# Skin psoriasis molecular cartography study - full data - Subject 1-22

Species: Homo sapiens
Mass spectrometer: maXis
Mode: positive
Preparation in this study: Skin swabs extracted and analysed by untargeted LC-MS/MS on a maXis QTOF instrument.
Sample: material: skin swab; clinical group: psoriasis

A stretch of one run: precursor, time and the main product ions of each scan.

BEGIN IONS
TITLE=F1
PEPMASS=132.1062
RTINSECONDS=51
132.103 100
86.095 17
113.964 9
122.028 5
END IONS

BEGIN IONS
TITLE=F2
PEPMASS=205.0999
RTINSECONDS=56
188.071 100
172.988 18
142.087 15
146.058 15
190.077 12
84.954 9
165.116 8
176.967 4
END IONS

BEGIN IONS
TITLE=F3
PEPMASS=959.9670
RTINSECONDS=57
959.955 100
173.078 19
175.029 16
643.976 15
338.118 14
355.902 14
247.932 12
758.017 12
611.068 12
820.850 11
576.656 11
878.729 11
957.968 10
429.093 9
859.860 8
678.151 6
346.789 5
738.819 5
END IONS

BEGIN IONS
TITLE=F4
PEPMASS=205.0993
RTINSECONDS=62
188.070 100
173.116 9
189.073 8
181.946 7
END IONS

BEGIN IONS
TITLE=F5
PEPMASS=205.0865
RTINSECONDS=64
188.070 100
159.099 24
181.958 16
146.061 15
187.052 9
189.073 8
END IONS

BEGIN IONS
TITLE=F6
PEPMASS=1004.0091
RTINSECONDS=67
943.985 100
944.987 14
84.079 14
922.020 11
157.084 10
86.093 10
943.058 6
946.005 6
831.993 5
847.052 4
END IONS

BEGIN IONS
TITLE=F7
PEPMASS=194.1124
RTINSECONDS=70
166.991 100
148.979 84
END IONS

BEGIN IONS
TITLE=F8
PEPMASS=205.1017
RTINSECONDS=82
188.071 100
205.100 36
144.081 17
170.056 17
187.128 13
146.956 11
159.095 11
END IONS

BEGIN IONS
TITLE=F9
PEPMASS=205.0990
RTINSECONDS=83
188.072 100
205.099 24
159.086 16
131.976 11
175.970 11
190.074 9
173.118 7
198.882 7
END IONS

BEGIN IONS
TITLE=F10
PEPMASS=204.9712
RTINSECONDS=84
188.070 100
159.093 25
160.089 15
188.098 15
128.952 15
189.080 15
194.032 14
109.065 9
189.029 5
END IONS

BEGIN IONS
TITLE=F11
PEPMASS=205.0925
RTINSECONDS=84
188.071 100
145.924 14
153.954 12
189.071 10
170.055 9
118.064 9
187.132 9
146.060 8
186.955 7
177.020 5
END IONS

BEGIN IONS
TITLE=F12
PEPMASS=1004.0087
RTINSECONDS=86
944.001 100
896.646 15
945.000 13
922.035 12
900.466 10
168.038 10
797.067 10
922.000 9
657.721 9
382.123 9
929.823 8
817.560 7
489.896 6
598.581 6
945.444 5
END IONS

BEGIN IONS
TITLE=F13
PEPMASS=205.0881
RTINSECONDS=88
188.073 100
189.078 53
127.115 16
END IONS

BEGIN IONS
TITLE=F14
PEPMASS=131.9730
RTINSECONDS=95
86.095 100
END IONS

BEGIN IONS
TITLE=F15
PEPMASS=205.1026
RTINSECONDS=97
188.070 100
146.060 20
189.073 12
144.084 6
158.000 5
147.068 4
118.066 4
END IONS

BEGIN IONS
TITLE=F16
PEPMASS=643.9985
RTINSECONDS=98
338.951 100
515.032 74
219.015 26
END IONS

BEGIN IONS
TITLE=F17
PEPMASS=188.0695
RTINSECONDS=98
188.072 100
144.083 20
141.953 20
177.023 19
159.971 15
146.057 13
113.962 7
END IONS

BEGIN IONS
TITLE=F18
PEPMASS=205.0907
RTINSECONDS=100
188.070 100
205.093 31
189.073 27
118.066 12
169.083 7
147.062 5
146.064 4
187.006 4
END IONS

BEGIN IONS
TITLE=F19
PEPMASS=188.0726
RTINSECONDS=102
188.071 100
146.056 15
118.060 10
125.959 9
145.083 9
171.052 7
131.970 6
183.034 6
154.833 3
END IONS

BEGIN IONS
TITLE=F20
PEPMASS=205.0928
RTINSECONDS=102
188.071 100
189.073 15
159.089 5
146.053 4
END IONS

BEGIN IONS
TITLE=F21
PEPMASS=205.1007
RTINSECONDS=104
188.069 100
146.063 12
189.074 8
186.121 4
END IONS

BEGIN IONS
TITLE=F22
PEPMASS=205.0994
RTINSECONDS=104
188.070 100
205.098 23
189.078 11
146.058 11
170.054 8
118.067 8
176.021 6
159.095 5
END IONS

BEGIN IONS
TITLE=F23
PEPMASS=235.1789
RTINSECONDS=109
217.105 100
201.110 58
212.975 55
219.065 38
228.963 20
211.937 16
END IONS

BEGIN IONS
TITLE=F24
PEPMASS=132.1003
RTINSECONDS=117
132.100 100
131.082 12
END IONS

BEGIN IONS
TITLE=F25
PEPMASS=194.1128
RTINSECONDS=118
194.115 100
116.003 18
166.131 18
END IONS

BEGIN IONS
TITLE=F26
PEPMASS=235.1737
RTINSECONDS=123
217.105 100
86.095 63
210.957 51
END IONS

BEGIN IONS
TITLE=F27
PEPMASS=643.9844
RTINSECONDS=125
640.975 100
627.271 84
END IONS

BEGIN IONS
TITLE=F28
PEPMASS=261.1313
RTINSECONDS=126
261.134 100
201.165 44
218.927 32
232.007 28
239.123 27
165.132 25
190.968 25
219.110 23
183.103 20
182.983 17
216.968 15
163.141 14
178.988 14
END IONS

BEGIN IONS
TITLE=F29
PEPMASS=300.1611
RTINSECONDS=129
300.159 100
239.237 14
84.957 13
257.254 11
201.082 10
279.069 10
197.080 9
218.068 9
273.072 7
239.080 7
251.111 6
272.880 6
113.058 6
205.008 6
283.264 6
END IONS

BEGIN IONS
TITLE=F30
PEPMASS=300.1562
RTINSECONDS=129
300.160 100
95.088 13
162.062 11
199.086 9
179.084 8
159.134 7
176.064 7
227.005 7
197.131 7
257.252 7
171.074 5
136.088 3
END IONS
